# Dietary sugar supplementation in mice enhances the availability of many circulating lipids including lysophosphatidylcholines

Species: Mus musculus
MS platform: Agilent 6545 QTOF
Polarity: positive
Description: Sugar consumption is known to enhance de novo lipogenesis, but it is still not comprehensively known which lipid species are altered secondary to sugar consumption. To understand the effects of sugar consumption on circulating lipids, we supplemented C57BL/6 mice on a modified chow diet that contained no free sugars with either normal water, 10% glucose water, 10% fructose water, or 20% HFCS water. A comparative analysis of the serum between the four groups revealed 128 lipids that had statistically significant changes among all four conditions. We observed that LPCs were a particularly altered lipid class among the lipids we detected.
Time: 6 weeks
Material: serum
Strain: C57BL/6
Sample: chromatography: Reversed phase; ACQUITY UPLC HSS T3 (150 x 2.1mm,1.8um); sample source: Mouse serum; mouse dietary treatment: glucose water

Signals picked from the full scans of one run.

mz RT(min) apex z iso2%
298.3 8.24 7.3e2 - -
755.5 8.24 2.8e2 - -
442.4 8.25 3.6e2 - -
616.5 8.26 3.2e2 - -
496.4 8.28 3.9e2 - -
733.5 8.29 4.5e2 - -
484.4 8.31 3.6e2 - -
270.3 8.33 8.8e2 - -
1012.7 8.33 4.3e2 - -
408.4 8.34 3.4e2 - -
678.5 8.35 2.7e2 - -
716.4 8.39 3.5e2 - -
632.8 8.39 3.2e2 - -
711.5 8.40 5.2e2 - -
610.8 8.40 3.7e2 - -
672.4 8.40 3.0e2 - -
712.0 8.41 3.9e2 - -
434.8 8.41 3.8e2 - -
370.4 8.42 3.8e2 - -
456.8 8.42 2.6e2 - -
412.9 8.43 4.0e2 - -
257.3 8.46 4.1e2 - -
689.5 8.47 7.0e2 - -
452.4 8.47 3.5e2 - -
564.6 8.47 3.1e2 - -
748.8 8.48 6.7e2 - -
690.0 8.49 5.3e2 - -
892.5 8.49 3.4e2 - -
660.8 8.50 3.6e2 - -
804.5 8.51 5.0e2 - -
572.4 8.53 3.1e2 - -
716.4 8.54 4.0e2 - -
466.3 8.54 3.6e2 - -
1012.7 8.55 3.8e2 - -
667.5 8.55 8.2e2 - -
466.4 8.55 4.5e2 - -
484.4 8.57 3.4e2 - -
668.0 8.58 6.2e2 - -
572.4 8.60 4.6e2 - -
1166.7 8.60 3.7e2 - -
646.0 8.61 5.7e2 - -
645.5 8.62 8.3e2 1 -
892.5 8.62 2.5e2 - -
660.8 8.66 2.6e2 - -
892.5 8.70 3.4e2 - -
623.5 8.71 9.1e2 - -
572.4 8.71 3.7e2 - -
624.0 8.74 6.0e2 - -
601.9 8.78 6.8e2 - -
398.4 8.78 6.8e2 - -
716.4 8.78 3.5e2 - -
456.8 8.78 3.3e2 - -
892.5 8.79 2.8e2 - -
601.4 8.80 1.0e3 1 -
858.7 8.80 3.1e2 - -
265.3 8.80 3.3e2 - -
634.5 8.81 3.2e2 - -
864.5 8.81 2.8e2 - -
326.3 8.82 1.4e3 - -
327.3 8.82 5.3e2 - -
616.5 8.82 3.6e2 - -
820.5 8.83 3.5e2 - -
632.8 8.83 3.2e2 - -
1122.7 8.88 4.2e2 - -
1012.7 8.88 3.8e2 - -
579.4 8.89 9.5e2 - -
528.4 8.89 4.6e2 - -
748.8 8.90 6.9e2 - -
579.9 8.90 6.5e2 - -
211.2 8.90 4.0e2 - -
487.4 8.91 5.6e2 - -
892.5 8.91 3.1e2 - -
281.3 8.91 2.9e2 - -
175.1 8.92 4.4e2 - -
228.2 8.94 1.1e3 - -
424.3 8.94 4.9e2 - -
408.3 8.94 1.3e3 1 -
458.4 8.94 7.0e2 - -
434.8 8.95 4.1e2 - -
370.4 8.95 2.9e2 - -
610.8 8.96 3.1e2 - -
557.9 8.97 6.6e2 - -
660.8 8.97 4.4e2 - -
557.4 8.98 8.0e2 1 -
214.9 8.99 3.6e2 - -
616.5 9.01 2.9e2 - -
574.4 9.07 8.5e2 - -
792.8 9.07 6.9e2 - -
456.8 9.07 2.9e2 - -
760.5 9.08 4.9e2 - -
672.4 9.08 3.0e2 - -
529.4 9.09 5.4e2 - -
535.9 9.09 4.7e2 - -
257.3 9.09 3.5e2 - -
535.4 9.09 9.4e2 - -
575.4 9.12 3.7e2 - -
632.8 9.12 2.9e2 - -
836.8 9.14 4.6e2 - -
610.8 9.14 2.9e2 - -
440.4 9.14 3.2e2 - -
820.5 9.15 2.5e2 - -
748.8 9.16 6.9e2 - -
892.5 9.16 3.5e2 - -
513.9 9.17 3.5e2 - -
1012.7 9.17 3.2e2 - -
236.9 9.18 4.2e2 - -
484.4 9.19 3.1e2 - -
513.4 9.20 6.6e2 - -
214.9 9.20 3.4e2 - -
634.4 9.21 2.7e2 - -
660.7 9.25 4.0e2 - -
1166.7 9.25 3.5e2 - -
964.7 9.28 3.7e2 - -
491.4 9.29 6.2e2 - -
892.5 9.32 2.6e2 - -
678.5 9.33 5.2e2 - -
660.8 9.38 3.7e2 - -
528.4 9.38 3.5e2 - -
700.4 9.38 2.4e2 - -
610.8 9.39 3.2e2 - -
920.7 9.40 4.5e2 - -
326.3 9.40 3.7e2 - -
469.4 9.42 4.0e2 - -
892.5 9.42 3.1e2 - -
682.8 9.42 2.6e2 - -
409.3 9.45 5.4e2 - -
431.4 9.45 4.0e2 - -
430.4 9.46 1.0e3 1 -
228.2 9.47 1.6e3 - -
487.4 9.47 1.1e3 1 -
193.2 9.47 5.4e2 - -
221.2 9.47 5.2e2 - -
423.3 9.47 3.2e2 - -
672.4 9.47 2.7e2 - -
430.4 9.48 8.4e2 1 -
424.3 9.48 6.4e2 - -
660.8 9.48 3.7e2 - -
226.2 9.48 5.2e2 - -
214.9 9.48 4.2e2 - -
540.3 9.49 7.4e2 - -
250.2 9.49 5.9e2 - -
198.2 9.49 4.4e2 - -
412.9 9.50 4.3e2 - -
175.1 9.50 3.9e2 - -
453.2 9.51 5.1e2 - -
211.2 9.51 4.4e2 - -
876.7 9.51 3.9e2 - -
554.3 9.52 3.8e2 - -
748.8 9.54 6.0e2 - -
703.5 9.55 2.6e2 - -
528.4 9.57 4.0e2 - -
748.8 9.58 5.8e2 - -
738.5 9.58 3.6e2 - -
572.4 9.58 3.6e2 - -
892.5 9.59 2.7e2 - -
724.4 9.60 6.1e2 - -
952.6 9.61 3.1e2 - -
632.8 9.61 2.9e2 - -
832.6 9.62 4.5e2 - -
924.8 9.62 3.2e2 - -
1188.7 9.63 2.5e2 - -
610.8 9.64 3.3e2 - -
456.8 9.64 3.2e2 - -
716.4 9.66 3.4e2 - -
484.4 9.66 3.0e2 - -
672.4 9.72 2.6e2 - -
408.3 9.73 3.2e2 - -
448.4 9.74 3.8e2 - -
540.3 9.76 5.6e2 - -
453.2 9.76 4.6e2 - -
788.6 9.76 4.2e2 - -
554.3 9.77 3.0e2 - -
892.5 9.77 3.1e2 - -
572.4 9.78 3.6e2 - -
748.8 9.79 5.6e2 - -
528.4 9.80 4.4e2 - -
672.4 9.80 2.8e2 - -
1144.7 9.81 3.2e2 - -
654.3 9.82 1.4e3 1 -
724.4 9.82 1.3e3 1 -
738.4 9.82 1.1e3 1 -
659.3 9.82 6.2e2 - -
1012.7 9.82 3.6e2 - -
637.3 9.83 4.2e2 - -
456.8 9.83 3.5e2 - -
408.3 9.83 3.2e2 - -
716.4 9.84 3.3e2 - -
563.6 9.86 3.9e2 - -
792.8 9.88 8.1e2 - -
528.4 9.88 3.7e2 - -
744.6 9.89 3.9e2 - -
704.5 9.89 3.8e2 - -
748.8 9.90 4.7e2 - -
660.5 9.91 4.9e2 - -
484.4 9.91 3.5e2 - -
892.5 9.91 3.0e2 - -
660.0 9.92 3.7e2 - -
924.8 9.93 3.8e2 - -
610.8 9.93 2.8e2 - -
654.8 9.94 3.2e2 - -
